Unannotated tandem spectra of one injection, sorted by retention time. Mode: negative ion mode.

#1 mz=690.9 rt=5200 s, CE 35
m/z (Th)	INTENSITY
331.2	14.3
406.1	11.8
489.1	29.7
581.1	25.5
582.1	67.5
631.4	12.2
641.4	13.9
644.7	100.0
669.7	31.8
670.8	12.4
672.7	19.2
673.6	18.3
676.9	34.0
691.1	32.6

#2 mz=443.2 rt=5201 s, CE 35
m/z (Th)	INTENSITY
283.0	15.5
337.4	16.2
353.4	41.8
355.3	19.6
381.5	27.1
387.4	100.0
388.5	16.5
389.6	55.2
397.3	22.2
407.4	30.6
416.5	23.1
425.3	93.4
426.1	45.3
426.9	17.5

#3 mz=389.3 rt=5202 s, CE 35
m/z (Th)	INTENSITY
343.2	7.6
371.3	100.0
372.4	14.8
373.4	9.4

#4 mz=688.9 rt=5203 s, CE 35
m/z (Th)	INTENSITY
581.2	100.0
642.9	24.7
680.2	4.5

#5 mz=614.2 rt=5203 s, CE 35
m/z (Th)	INTENSITY
291.2	41.6
348.0	25.3
533.7	56.0
546.6	42.8
566.5	24.6
567.6	61.2
577.6	26.3
586.2	58.7
594.4	24.4
595.2	100.0
596.5	76.0
602.8	43.1
607.1	41.6
610.1	55.9

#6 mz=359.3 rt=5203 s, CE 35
m/z (Th)	INTENSITY
341.2	100.0
343.2	5.8

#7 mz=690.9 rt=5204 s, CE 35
m/z (Th)	INTENSITY
432.1	23.9
473.4	15.7
525.6	13.5
531.0	20.5
582.1	12.7
583.3	34.2
616.0	30.6
644.7	53.5
646.2	15.6
649.5	17.2
655.1	13.9
671.9	23.2
672.8	100.0
690.8	47.0

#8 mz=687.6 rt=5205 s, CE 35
m/z (Th)	INTENSITY
277.2	4.0
341.3	4.5
373.5	4.7
495.3	8.9
535.5	7.3
613.4	8.7
619.4	7.6
641.7	100.0
643.3	6.9
644.5	14.7
659.3	6.3
669.5	11.1
670.5	4.8

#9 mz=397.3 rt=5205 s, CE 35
m/z (Th)	INTENSITY
131.0	19.6
151.1	19.2
195.1	26.8
251.2	43.1
270.2	12.8
325.5	33.8
333.2	19.1
343.3	33.3
351.3	12.7
353.2	23.4
355.0	16.4
361.0	21.4
379.0	100.0
380.0	31.5

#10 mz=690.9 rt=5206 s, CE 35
m/z (Th)	INTENSITY
314.8	18.1
332.3	17.9
483.1	22.9
554.5	23.2
582.1	85.7
642.7	44.1
643.8	53.0
644.9	100.0
659.3	22.4
663.9	16.3
672.5	31.2
673.3	19.0
674.0	29.4
691.1	44.9

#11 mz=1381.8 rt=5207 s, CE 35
m/z (Th)	INTENSITY
1338.5	65.4
1363.5	100.0

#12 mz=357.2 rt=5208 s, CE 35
m/z (Th)	INTENSITY
215.1	4.3
257.3	4.0
271.3	4.7
285.3	8.4
297.3	4.2
299.3	4.5
323.3	8.1
339.3	100.0
341.2	16.5

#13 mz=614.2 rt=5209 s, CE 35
m/z (Th)	INTENSITY
195.0	9.7
289.3	15.8
517.2	28.5
526.5	9.6
545.5	14.0
554.2	34.9
561.7	10.6
567.9	66.6
569.9	23.3
577.3	25.7
579.4	26.1
595.5	76.3
596.4	100.0
605.6	17.0

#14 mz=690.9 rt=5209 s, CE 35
m/z (Th)	INTENSITY
399.2	49.3
576.9	16.2
581.0	21.7
583.0	50.0
636.2	61.9
644.7	85.6
647.3	60.2
652.2	47.1
669.1	25.0
672.3	44.8
673.0	100.0
673.8	32.2
681.9	29.5
690.6	56.1

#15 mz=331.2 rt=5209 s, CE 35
m/z (Th)	INTENSITY
187.1	6.9
219.3	5.4
235.2	5.3
251.2	14.6
253.4	9.1
255.5	7.1
268.2	30.2
268.8	14.8
285.2	62.6
287.1	9.1
291.0	7.7
311.3	7.5
312.7	22.3
313.4	100.0

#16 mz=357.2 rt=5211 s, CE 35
m/z (Th)	INTENSITY
229.2	6.1
243.2	5.2
299.3	4.4
323.3	8.4
339.3	100.0
341.4	11.0

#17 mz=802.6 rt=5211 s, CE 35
m/z (Th)	INTENSITY
471.3	4.1
742.6	100.0
756.6	4.8

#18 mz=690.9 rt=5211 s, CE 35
m/z (Th)	INTENSITY
271.1	12.3
427.1	18.3
548.5	45.5
581.2	66.2
582.3	42.0
586.7	16.8
632.5	17.0
639.2	13.2
666.4	17.6
668.8	12.0
672.4	79.9
673.0	100.0
675.0	11.3
690.9	21.7

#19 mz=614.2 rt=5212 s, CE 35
m/z (Th)	INTENSITY
238.2	48.2
294.4	47.2
343.3	50.8
390.4	52.6
404.4	52.5
546.3	50.2
549.1	58.2
567.3	100.0
568.4	80.5
569.7	34.4
578.1	39.9
595.5	67.1
596.4	63.1
613.8	63.1

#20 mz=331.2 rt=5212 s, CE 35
m/z (Th)	INTENSITY
173.1	8.4
234.9	4.9
235.9	4.8
251.2	8.7
268.3	17.5
269.2	4.9
271.2	11.0
285.1	28.7
287.4	8.6
302.2	6.2
313.3	100.0
314.6	4.4

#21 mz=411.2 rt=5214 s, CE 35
m/z (Th)	INTENSITY
281.5	7.9
319.1	7.4
325.4	13.1
339.3	100.0
341.3	7.8
352.8	6.6
357.4	36.9
365.0	11.3
367.2	24.3
382.7	9.6
391.1	27.2
392.5	21.5
393.3	25.1
395.2	14.8

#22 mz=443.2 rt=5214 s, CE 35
m/z (Th)	INTENSITY
197.5	17.5
253.1	24.2
313.2	22.8
339.3	18.3
353.4	49.7
355.4	14.0
387.5	100.0
388.5	23.9
389.5	15.4
399.4	30.5
407.1	21.0
425.1	64.1
425.9	49.4
427.5	23.2

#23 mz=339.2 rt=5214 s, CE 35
m/z (Th)	INTENSITY
183.1	11.2
271.3	5.6
321.3	100.0
322.0	12.1
323.4	23.4

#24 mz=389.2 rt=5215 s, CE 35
m/z (Th)	INTENSITY
343.1	5.7
370.8	12.0
371.4	100.0
372.3	17.7
373.4	14.9

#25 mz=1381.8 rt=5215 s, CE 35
m/z (Th)	INTENSITY
1290.6	100.0

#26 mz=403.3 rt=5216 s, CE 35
m/z (Th)	INTENSITY
148.7	4.0
311.1	13.5
313.3	9.3
339.2	68.1
356.5	23.4
357.2	74.5
359.3	7.3
385.4	100.0
386.3	24.1
387.5	40.6

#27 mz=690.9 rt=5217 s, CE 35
m/z (Th)	INTENSITY
494.9	26.0
581.5	49.6
582.1	100.0
582.9	15.5
603.2	23.8
623.3	9.2
644.9	40.0
646.4	21.5
647.5	11.0
652.5	9.9
671.8	22.6
672.7	24.8
680.2	16.5
691.0	45.6

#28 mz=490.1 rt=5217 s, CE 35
m/z (Th)	INTENSITY
443.2	12.2
444.2	5.2
446.4	10.4
454.2	100.0
472.2	22.2
473.2	16.5

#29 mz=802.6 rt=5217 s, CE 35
m/z (Th)	INTENSITY
256.3	6.1
715.4	15.5
738.7	4.0
742.5	28.3
743.5	100.0
765.2	9.2
776.5	7.7
785.6	10.0
786.8	4.8

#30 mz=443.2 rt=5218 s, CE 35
m/z (Th)	INTENSITY
178.9	19.6
327.2	17.4
335.2	28.0
341.2	46.8
353.3	42.9
355.2	19.4
387.4	100.0
389.4	38.7
399.5	23.5
406.1	55.2
407.4	31.3
425.4	80.3
428.0	18.9
433.9	24.9

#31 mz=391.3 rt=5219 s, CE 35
m/z (Th)	INTENSITY
327.4	11.0
337.3	4.1
345.3	100.0
373.3	34.2

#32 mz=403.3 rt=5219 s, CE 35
m/z (Th)	INTENSITY
197.1	7.6
309.4	5.3
339.3	58.2
345.4	6.0
351.2	7.0
357.2	63.1
358.4	8.7
359.2	17.3
366.9	16.3
373.4	4.5
385.2	100.0
386.0	9.1
387.4	39.6

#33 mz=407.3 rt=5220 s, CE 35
m/z (Th)	INTENSITY
329.3	4.3
343.4	9.4
389.3	100.0

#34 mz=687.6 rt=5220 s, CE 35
m/z (Th)	INTENSITY
559.5	14.4
595.0	5.8
600.9	8.1
614.3	4.8
620.1	5.5
641.2	15.1
641.9	100.0
656.2	6.2
660.2	7.0
668.8	6.1
669.5	17.8
670.8	22.7
678.1	7.3
687.7	6.8

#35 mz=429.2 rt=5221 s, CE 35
m/z (Th)	INTENSITY
233.1	14.8
247.0	16.4
299.0	17.7
303.4	28.2
313.2	17.8
321.5	15.6
339.3	100.0
341.3	76.2
343.4	62.6
383.2	21.6
385.3	33.5
392.1	19.4
411.2	87.8
413.3	44.9

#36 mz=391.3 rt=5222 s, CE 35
m/z (Th)	INTENSITY
327.3	22.4
337.2	5.3
345.3	100.0
348.0	4.3
373.4	37.3

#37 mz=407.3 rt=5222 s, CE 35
m/z (Th)	INTENSITY
343.3	9.2
389.3	100.0

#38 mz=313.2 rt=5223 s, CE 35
m/z (Th)	INTENSITY
183.4	4.8
197.2	32.4
199.2	10.9
241.3	4.8
251.2	30.9
253.3	30.1
267.3	7.8
269.2	16.7
270.0	9.4
294.3	5.4
295.3	100.0
297.0	4.3

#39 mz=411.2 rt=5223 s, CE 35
m/z (Th)	INTENSITY
321.5	13.4
339.4	100.0
343.0	9.8
355.2	13.1
357.3	33.9
365.1	38.9
365.7	12.5
366.4	14.0
367.3	45.7
368.4	11.5
391.2	9.6
392.4	58.9
393.4	18.0
395.2	32.3

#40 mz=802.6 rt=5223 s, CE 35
m/z (Th)	INTENSITY
428.1	4.5
544.4	16.1
703.0	7.7
735.5	6.0
742.6	27.2
743.6	100.0
749.4	9.9
757.5	23.1
758.2	5.7
785.3	29.7

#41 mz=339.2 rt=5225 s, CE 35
m/z (Th)	INTENSITY
155.2	4.0
183.1	7.7
271.3	6.8
285.1	11.9
292.9	4.5
321.3	100.0
322.2	8.0
323.4	23.1

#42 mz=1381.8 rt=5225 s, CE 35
m/z (Th)	INTENSITY
1338.3	45.2
1341.1	41.9
1363.2	72.1
1364.5	100.0

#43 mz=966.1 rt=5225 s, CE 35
m/z (Th)	INTENSITY
310.3	18.1
673.4	14.5
806.2	57.2
905.5	28.7
912.1	14.2
919.5	36.5
928.3	19.9
929.5	42.5
930.7	20.2
945.7	12.7
946.9	20.1
948.8	100.0
957.6	67.5
966.3	77.8

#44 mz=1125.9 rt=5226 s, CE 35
m/z (Th)	INTENSITY
553.2	18.2
998.7	19.6
1062.0	42.0
1069.9	53.9
1097.2	66.8
1107.4	49.0
1108.5	100.0

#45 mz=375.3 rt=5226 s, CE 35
m/z (Th)	INTENSITY
213.3	5.4
219.4	6.4
245.3	6.8
253.3	5.4
264.3	7.1
299.1	4.9
312.4	7.6
321.2	7.2
331.2	25.1
343.6	15.9
347.4	4.8
357.3	100.0
358.2	4.9
359.1	5.9

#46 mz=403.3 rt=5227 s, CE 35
m/z (Th)	INTENSITY
340.5	4.0
341.4	39.4
359.2	33.3
386.7	8.6
387.4	100.0
388.4	5.7
389.2	10.3
390.5	4.9

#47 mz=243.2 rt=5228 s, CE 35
m/z (Th)	INTENSITY
92.9	15.0
111.0	16.7
145.1	12.0
169.3	12.7
171.2	14.5
175.1	31.0
181.2	61.2
182.3	50.9
197.2	65.2
198.7	77.4
199.4	32.1
215.0	17.0
225.2	100.0
226.0	34.7

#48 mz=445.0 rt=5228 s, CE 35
m/z (Th)	INTENSITY
353.4	5.9
354.3	5.1
381.1	100.0
388.5	6.1
401.1	8.3
426.8	7.8

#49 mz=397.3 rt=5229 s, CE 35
m/z (Th)	INTENSITY
251.1	77.2
267.5	12.7
283.2	12.4
284.2	13.5
313.2	14.3
325.4	32.7
343.3	78.9
353.1	26.2
354.3	14.3
361.2	21.7
377.3	12.6
379.0	100.0
380.2	19.4
381.0	17.2

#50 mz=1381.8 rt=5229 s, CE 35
m/z (Th)	INTENSITY
982.1	20.3
1128.8	22.2
1297.6	9.4
1337.5	41.1
1363.1	39.5
1382.1	100.0

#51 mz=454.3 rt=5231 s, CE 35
m/z (Th)	INTENSITY
407.3	15.0
408.3	100.0
436.1	7.6

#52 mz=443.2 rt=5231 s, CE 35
m/z (Th)	INTENSITY
225.1	16.3
226.8	20.9
277.4	30.0
353.3	34.0
371.0	17.3
387.3	100.0
389.5	38.1
397.1	25.3
399.4	35.0
407.4	15.9
421.5	23.6
424.6	17.1
425.4	32.3
426.3	16.1

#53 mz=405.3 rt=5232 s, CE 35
m/z (Th)	INTENSITY
341.4	36.9
346.0	4.2
359.1	46.9
361.4	5.1
377.5	4.8
386.9	24.8
387.5	100.0
389.4	16.7
405.2	9.4

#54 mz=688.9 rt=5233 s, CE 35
m/z (Th)	INTENSITY
581.2	100.0
642.7	16.7

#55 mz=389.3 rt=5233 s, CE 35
m/z (Th)	INTENSITY
343.2	6.3
371.3	100.0
372.3	14.4
373.4	10.4

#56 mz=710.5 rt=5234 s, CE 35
m/z (Th)	INTENSITY
279.2	100.0
280.4	23.2
387.3	4.5
447.5	26.1
596.1	6.0
642.2	6.6
659.8	5.1
663.6	11.7
664.4	7.0
665.3	5.0
678.1	4.1
691.8	17.1
693.4	8.1

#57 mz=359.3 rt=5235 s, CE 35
m/z (Th)	INTENSITY
340.6	6.8
341.3	100.0
343.3	7.3

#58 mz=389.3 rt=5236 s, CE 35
m/z (Th)	INTENSITY
213.3	5.3
343.2	4.9
371.3	100.0
372.3	17.7
373.3	15.7

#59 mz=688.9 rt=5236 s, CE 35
m/z (Th)	INTENSITY
581.1	100.0
642.8	21.0
670.5	8.9

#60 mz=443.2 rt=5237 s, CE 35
m/z (Th)	INTENSITY
213.2	13.8
335.3	26.8
337.1	13.0
339.2	17.5
345.4	9.3
353.4	64.2
359.4	11.9
365.7	10.9
379.3	11.0
387.3	100.0
388.6	12.9
389.4	41.9
407.5	18.8
425.2	63.0

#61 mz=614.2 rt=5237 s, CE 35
m/z (Th)	INTENSITY
379.7	12.8
516.7	13.8
526.6	7.3
554.7	24.9
567.5	34.8
569.1	37.3
570.2	7.3
577.9	5.8
578.6	39.3
581.5	26.6
584.5	15.7
596.0	100.0
596.8	34.3

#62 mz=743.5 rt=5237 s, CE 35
m/z (Th)	INTENSITY
256.3	17.1
278.3	13.9
279.5	10.7
281.4	7.7
414.2	8.1
508.5	27.2
509.5	14.9
615.4	8.6
681.0	100.0
699.9	7.8
701.0	9.1
722.4	11.6
733.8	17.0
736.4	9.0

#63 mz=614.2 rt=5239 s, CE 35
m/z (Th)	INTENSITY
297.5	28.5
303.9	33.5
441.1	45.8
487.2	45.6
536.2	28.1
550.3	45.5
568.5	43.6
569.3	30.5
586.0	100.0
595.7	54.1
596.4	78.4
597.3	40.0
610.2	34.4
614.0	78.2

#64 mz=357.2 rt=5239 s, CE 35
m/z (Th)	INTENSITY
341.4	100.0
343.3	4.6

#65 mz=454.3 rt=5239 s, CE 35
m/z (Th)	INTENSITY
407.5	16.9
408.3	100.0
435.3	4.8

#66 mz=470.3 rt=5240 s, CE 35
m/z (Th)	INTENSITY
271.2	6.0
377.1	5.0
406.8	9.5
409.7	4.5
411.3	8.0
415.5	7.0
426.3	100.0
427.1	6.5
434.3	84.2
451.5	82.0
452.4	19.4
453.3	23.4
455.3	13.8
460.9	7.0

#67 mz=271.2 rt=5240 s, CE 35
m/z (Th)	INTENSITY
211.4	4.0
225.1	100.0
227.1	34.8
227.8	5.4
229.2	7.3
235.1	8.9
243.2	6.0
253.2	64.4
255.2	8.5

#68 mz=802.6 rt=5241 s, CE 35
m/z (Th)	INTENSITY
742.0	8.6
742.7	100.0
756.2	6.1
766.3	6.0
784.4	6.5

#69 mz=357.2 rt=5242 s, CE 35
m/z (Th)	INTENSITY
243.3	6.2
285.2	8.6
299.3	5.5
323.3	7.1
339.3	100.0
341.4	11.1

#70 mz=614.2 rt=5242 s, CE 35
m/z (Th)	INTENSITY
235.5	10.8
364.2	16.6
483.3	27.0
529.7	14.0
541.5	11.5
545.4	8.8
546.3	26.3
553.2	24.7
567.6	19.1
568.4	18.3
569.7	9.6
578.1	10.9
595.9	100.0
609.1	10.8

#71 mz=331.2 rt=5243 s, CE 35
m/z (Th)	INTENSITY
215.0	4.4
239.2	4.2
251.4	14.6
253.3	5.4
255.5	7.5
261.5	5.6
268.2	25.0
269.2	14.4
285.2	47.3
290.9	5.2
295.2	12.3
310.9	7.7
312.7	11.7
313.3	100.0

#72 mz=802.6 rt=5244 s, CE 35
m/z (Th)	INTENSITY
710.3	4.3
741.8	7.8
742.6	100.0
769.2	5.0

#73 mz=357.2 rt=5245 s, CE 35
m/z (Th)	INTENSITY
171.1	4.6
185.1	4.3
187.2	4.8
201.3	4.8
215.2	5.1
229.1	6.4
243.2	5.7
285.3	5.8
297.3	5.5
299.3	10.0
311.3	4.8
323.4	9.3
339.4	100.0
341.3	17.2

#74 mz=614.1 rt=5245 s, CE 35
m/z (Th)	INTENSITY
361.1	34.0
470.1	19.3
486.4	79.8
514.2	36.3
526.0	26.4
556.0	44.3
557.4	41.7
567.5	38.4
568.4	25.2
570.7	48.2
577.1	21.6
578.3	72.9
595.4	100.0
596.5	73.7

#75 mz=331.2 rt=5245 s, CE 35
m/z (Th)	INTENSITY
251.3	18.7
253.2	4.1
259.2	6.5
268.2	10.0
271.3	4.2
285.1	40.3
287.1	10.5
295.2	7.9
313.3	100.0
314.4	6.6

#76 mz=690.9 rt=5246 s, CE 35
m/z (Th)	INTENSITY
312.3	27.8
581.0	41.7
582.2	87.6
589.0	24.4
599.1	23.1
628.3	69.2
644.8	56.5
650.2	24.5
655.4	44.5
660.4	23.8
672.4	100.0
673.3	71.8
682.2	33.5
690.7	69.4

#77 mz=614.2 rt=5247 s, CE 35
m/z (Th)	INTENSITY
322.3	23.1
371.4	23.7
479.6	25.4
567.8	71.1
568.5	18.3
570.4	88.0
572.8	20.4
578.2	16.2
583.1	16.2
595.4	100.0
596.2	22.7
597.1	42.0
608.6	16.7
611.9	15.5

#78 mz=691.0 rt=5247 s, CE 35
m/z (Th)	INTENSITY
455.2	27.3
517.9	23.0
580.9	42.7
583.4	33.3
604.6	53.2
609.4	22.8
642.6	32.1
644.2	43.0
644.8	100.0
652.5	31.6
655.1	22.1
672.5	33.8
673.3	78.0
690.8	48.6

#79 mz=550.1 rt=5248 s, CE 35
m/z (Th)	INTENSITY
201.9	8.3
219.8	43.8
433.5	6.7
454.4	100.0
455.6	6.7
493.4	4.7
504.3	7.7
506.4	13.8
514.3	25.0
521.1	5.7
529.3	7.9
531.7	7.9
532.8	19.6
542.0	4.7

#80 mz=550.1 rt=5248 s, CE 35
m/z (Th)	INTENSITY
176.2	9.6
203.7	32.1
221.9	88.3
454.7	14.3
456.2	87.8
471.7	21.6
479.3	13.0
498.5	11.0
505.6	15.8
506.6	26.3
507.5	14.4
508.4	16.9
514.3	15.5
516.3	100.0

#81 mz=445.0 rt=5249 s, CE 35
m/z (Th)	INTENSITY
259.2	4.4
381.0	100.0
388.5	11.5
399.3	13.3
426.4	10.7
427.5	14.5

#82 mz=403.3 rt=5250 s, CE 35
m/z (Th)	INTENSITY
132.9	10.0
339.4	85.7
340.6	10.3
341.8	19.9
357.2	81.2
358.2	10.0
359.2	10.5
369.2	9.3
371.5	9.7
375.0	21.5
383.2	10.1
384.8	84.3
385.5	100.0
387.4	42.6

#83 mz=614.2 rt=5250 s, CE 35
m/z (Th)	INTENSITY
283.0	13.1
294.4	44.5
420.4	13.5
517.4	18.2
518.3	15.7
550.4	15.6
555.5	11.5
556.5	13.5
567.5	63.0
568.3	21.2
570.8	17.0
587.5	27.6
595.6	100.0
596.5	67.3

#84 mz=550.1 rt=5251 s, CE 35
m/z (Th)	INTENSITY
201.9	7.4
217.8	4.6
219.9	63.8
454.3	100.0
464.3	5.5
488.3	4.1
504.0	8.3
506.3	15.5
514.3	38.5
520.1	6.5
532.3	34.9
535.3	6.7
540.6	9.1

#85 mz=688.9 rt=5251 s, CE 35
m/z (Th)	INTENSITY
450.5	14.6
534.3	14.9
554.7	38.3
581.9	28.5
626.5	17.3
644.7	96.5
646.4	14.9
647.7	30.9
652.2	11.4
654.6	49.1
666.0	14.1
672.4	100.0
673.3	38.5
682.5	13.8

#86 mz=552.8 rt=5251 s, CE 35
m/z (Th)	INTENSITY
201.8	9.0
203.8	11.1
210.2	9.9
219.9	6.7
221.9	100.0
454.6	8.9
456.3	90.3
457.2	17.9
493.6	7.2
506.1	10.9
507.3	21.1
508.4	15.1
516.3	16.7
534.9	13.6

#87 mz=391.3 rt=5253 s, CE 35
m/z (Th)	INTENSITY
299.2	5.5
327.3	23.0
345.3	100.0
372.7	8.6
373.5	29.2
374.5	5.7

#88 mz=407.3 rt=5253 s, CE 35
m/z (Th)	INTENSITY
343.3	10.4
389.4	100.0

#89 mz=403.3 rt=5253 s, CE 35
m/z (Th)	INTENSITY
131.0	9.5
142.9	7.4
275.7	18.6
311.1	8.7
319.0	7.3
339.2	53.2
343.3	10.1
357.3	71.7
359.1	13.9
359.8	16.2
367.4	10.3
385.3	100.0
386.2	12.1
387.5	53.7

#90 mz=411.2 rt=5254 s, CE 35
m/z (Th)	INTENSITY
281.3	21.3
300.5	11.9
311.1	11.5
336.8	8.3
339.4	100.0
357.3	63.2
367.1	55.4
373.2	10.3
374.1	8.7
375.3	20.2
390.2	11.5
391.6	9.7
392.7	65.8
395.2	32.3

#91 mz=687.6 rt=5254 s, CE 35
m/z (Th)	INTENSITY
325.3	5.3
559.3	10.5
560.3	5.1
569.0	9.2
574.3	5.2
586.6	5.3
619.8	7.8
627.5	7.4
641.8	100.0
667.5	5.1
669.2	23.9
670.0	10.0
681.4	10.5
687.8	16.3

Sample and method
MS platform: LTQ-FT (Thermo Fisher Scientific)
Sample: blank injection
Study: LC-MS analysis of parsley
